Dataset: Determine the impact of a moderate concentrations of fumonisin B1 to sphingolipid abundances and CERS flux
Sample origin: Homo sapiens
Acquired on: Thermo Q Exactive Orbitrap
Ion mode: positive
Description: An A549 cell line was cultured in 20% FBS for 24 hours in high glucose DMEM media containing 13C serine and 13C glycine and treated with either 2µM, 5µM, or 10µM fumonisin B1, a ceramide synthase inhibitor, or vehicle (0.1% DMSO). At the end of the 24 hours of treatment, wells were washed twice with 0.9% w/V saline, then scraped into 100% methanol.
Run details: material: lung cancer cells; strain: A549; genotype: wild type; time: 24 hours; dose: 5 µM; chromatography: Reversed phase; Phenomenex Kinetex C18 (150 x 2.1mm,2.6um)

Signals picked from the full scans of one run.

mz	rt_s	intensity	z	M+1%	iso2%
705.645	30	3.0e5	1	11	-
371.101	40	7.2e5	-	-	-
297.082	40	5.6e5	-	-	-
371.101	52	1.5e6	1	36	18
297.082	52	1.3e6	1	26	13
299.062	52	4.7e5	1	4	13
223.063	52	3.9e5	1	6	12
371.315	52	3.9e5	-	-	-
235.205	52	3.7e5	1	16	-
257.247	52	3.2e5	-	-	-
285.279	52	1.7e5	-	-	-
319.284	52	1.5e5	-	-	-
355.070	52	1.4e5	-	-	-
705.645	55	2.8e5	-	-	-
371.101	56	1.2e6	1	36	18
297.082	56	8.8e5	-	-	-
371.315	56	3.4e5	1	23	3
299.062	56	3.2e5	1	5	11
235.206	56	3.1e5	1	17	2
223.064	56	2.6e5	1	6	11
257.247	56	1.9e5	1	18	-
298.082	56	1.5e5	1	9	10
320.170	65	7.7e5	1	15	-
352.935	66	2.9e5	1	2	2
374.917	66	1.5e5	-	-	-
237.029	70	4.7e5	-	-	-
309.591	76	4.7e5	2	19	-
307.083	76	3.6e5	2	35	-
310.088	76	2.6e5	-	-	-
608.089	77	5.5e5	1	16	4
322.077	77	5.5e5	1	13	-
305.098	77	2.1e5	1	13	-
405.009	77	2.0e5	-	-	-
598.068	77	1.6e5	1	16	-
613.160	77	6.3e5	1	42	-
584.089	77	2.1e5	1	17	-
322.993	77	1.4e5	-	-	-
664.117	78	5.9e5	1	23	11
345.087	79	8.2e5	1	19	-
288.075	79	2.5e5	1	8	-
245.063	79	2.4e5	-	-	-
309.129	79	1.6e5	1	12	-
637.148	79	1.5e6	1	27	-
344.059	79	3.7e5	1	11	-
630.071	79	2.8e5	1	19	-
635.141	79	2.1e5	1	43	-
289.089	79	2.1e5	1	10	-
327.080	79	2.0e5	1	11	-
220.118	79	1.8e5	1	11	-
333.115	79	1.4e5	-	-	-
589.044	79	1.4e5	1	21	-
686.098	80	1.5e5	1	27	-
661.137	80	9.8e5	1	18	7
652.053	80	1.9e5	-	-	-
242.917	80	1.6e5	-	-	-
683.119	81	7.1e5	1	18	7
659.130	81	6.9e5	1	29	-
242.100	81	5.1e5	1	9	-
681.112	81	4.8e5	1	32	-
705.101	81	3.4e5	1	21	7
703.094	81	2.5e5	1	39	-
374.032	81	2.2e5	-	-	-
364.045	81	1.5e5	-	-	-
727.083	82	1.7e5	-	-	-
271.965	82	1.1e6	1	6	34
329.923	82	4.2e5	-	-	-
261.011	82	3.3e5	-	-	-
375.036	82	3.1e5	-	-	-
331.920	82	2.7e5	-	-	-
404.015	82	1.9e5	1	18	-
376.928	83	2.2e5	-	-	-
338.051	83	1.6e5	-	-	-
494.843	83	2.0e5	-	-	-
492.846	83	1.4e5	-	-	-
447.838	84	2.8e5	-	-	-
403.817	84	2.6e5	-	-	-
387.882	84	2.8e5	-	-	-
401.820	84	1.9e5	-	-	-
505.797	84	1.8e5	-	-	-
364.916	84	1.5e5	-	-	-
449.835	84	1.5e5	-	-	-
459.779	84	1.4e5	-	-	-
496.840	84	1.4e5	-	-	-
258.818	85	1.7e6	-	-	-
314.779	85	1.7e6	-	-	-
374.735	85	1.6e6	-	-	-
432.694	85	1.5e6	-	-	-
316.776	85	1.1e6	-	-	-
312.782	85	1.1e6	-	-	-
490.652	85	9.7e5	-	-	-
370.741	85	9.3e5	-	-	-
383.116	85	8.1e5	1	14	-
434.691	85	7.4e5	-	-	-
428.700	85	7.3e5	-	-	-
376.732	85	6.0e5	-	-	-
285.903	85	4.3e5	-	-	-
343.862	85	3.4e5	-	-	-
318.773	85	3.2e5	-	-	-
389.879	85	2.6e5	-	-	-
494.647	85	2.5e5	-	-	-
378.925	85	2.3e5	-	-	-
318.970	85	2.2e5	-	-	-
436.688	85	2.0e5	-	-	-
366.913	85	1.4e5	-	-	-
430.697	85	1.6e6	-	-	-
488.655	85	8.9e5	-	-	-
492.650	85	6.2e5	-	-	-
548.611	85	5.7e5	-	-	-
606.570	85	4.4e5	-	-	-
486.658	85	3.4e5	-	-	-
287.900	85	3.2e5	-	-	-
445.841	85	2.3e5	-	-	-
227.944	85	2.1e5	-	-	-
666.526	85	1.9e5	-	-	-
544.617	85	1.8e5	-	-	-
463.773	85	1.4e5	-	-	-
519.735	85	1.4e5	-	-	-
546.614	86	4.9e5	-	-	-
550.608	86	4.6e5	-	-	-
454.741	86	4.2e5	-	-	-
260.815	86	3.5e5	-	-	-
504.629	86	2.9e5	-	-	-
610.564	86	2.3e5	-	-	-
508.624	86	2.2e5	-	-	-
461.776	86	2.2e5	-	-	-
397.147	86	2.1e5	-	-	-
378.729	86	1.7e5	-	-	-
248.999	86	1.6e5	-	-	-
503.800	86	1.5e5	-	-	-
320.967	86	1.4e5	-	-	-
390.709	86	4.3e5	-	-	-
608.567	86	3.9e5	-	-	-
506.627	86	3.5e5	-	-	-
345.859	86	3.2e5	-	-	-
604.573	86	3.0e5	-	-	-
552.605	86	2.2e5	-	-	-
534.748	86	1.8e5	-	-	-
306.958	86	1.6e5	-	-	-
448.668	87	4.5e5	-	-	-
398.780	87	4.3e5	-	-	-
446.671	87	4.2e5	-	-	-
450.665	87	2.6e5	-	-	-
564.585	87	2.4e5	-	-	-
664.528	87	2.2e5	-	-	-
572.656	87	2.0e5	-	-	-
570.659	87	1.8e5	-	-	-
566.582	87	1.8e5	-	-	-
388.712	88	5.5e5	-	-	-
232.154	88	4.5e5	1	12	-
562.588	88	1.9e5	-	-	-
458.735	88	1.4e5	-	-	-
630.614	88	1.4e5	-	-	-
336.827	88	5.1e5	-	-	-
422.824	88	4.5e5	-	-	-
514.697	88	2.6e5	-	-	-
246.170	88	2.1e5	-	-	-
622.544	88	2.0e5	-	-	-
392.706	88	1.9e5	-	-	-
516.694	88	1.4e5	-	-	-
325.126	89	1.2e6	1	15	-
222.907	89	9.3e5	-	-	-
272.795	89	5.1e5	-	-	-
456.738	89	3.4e5	-	-	-
676.706	89	1.9e5	-	-	-
530.671	89	1.4e5	-	-	-
338.824	89	7.0e5	-	-	-
476.789	89	3.5e5	-	-	-
596.700	89	2.2e5	-	-	-
452.744	89	2.1e5	-	-	-
654.659	89	1.7e5	-	-	-
624.541	89	1.4e5	-	-	-
280.865	90	1.1e6	-	-	-
418.830	90	8.2e5	-	-	-
396.783	90	7.1e5	-	-	-
536.745	90	3.7e5	-	-	-
480.783	90	3.6e5	-	-	-
618.748	90	3.0e5	-	-	-
558.792	90	2.8e5	-	-	-
512.700	90	2.6e5	-	-	-
274.964	90	2.5e5	-	-	-
224.904	90	1.9e5	-	-	-
616.751	90	1.6e5	-	-	-
528.674	90	1.4e5	-	-	-
220.910	90	1.2e6	-	-	-
444.872	90	1.2e6	-	-	-
278.868	90	1.1e6	-	-	-
420.827	90	9.6e5	-	-	-
478.786	90	6.0e5	-	-	-
394.786	90	4.1e5	-	-	-
330.753	90	3.2e5	-	-	-
332.750	90	2.2e5	-	-	-
328.756	90	2.0e5	-	-	-
634.722	90	1.5e5	-	-	-
560.789	91	4.6e5	-	-	-
340.821	91	3.4e5	-	-	-
364.866	91	3.0e5	-	-	-
538.742	91	3.0e5	-	-	-
294.842	91	2.9e5	-	-	-
386.715	91	2.8e5	-	-	-
552.719	91	1.9e5	-	-	-
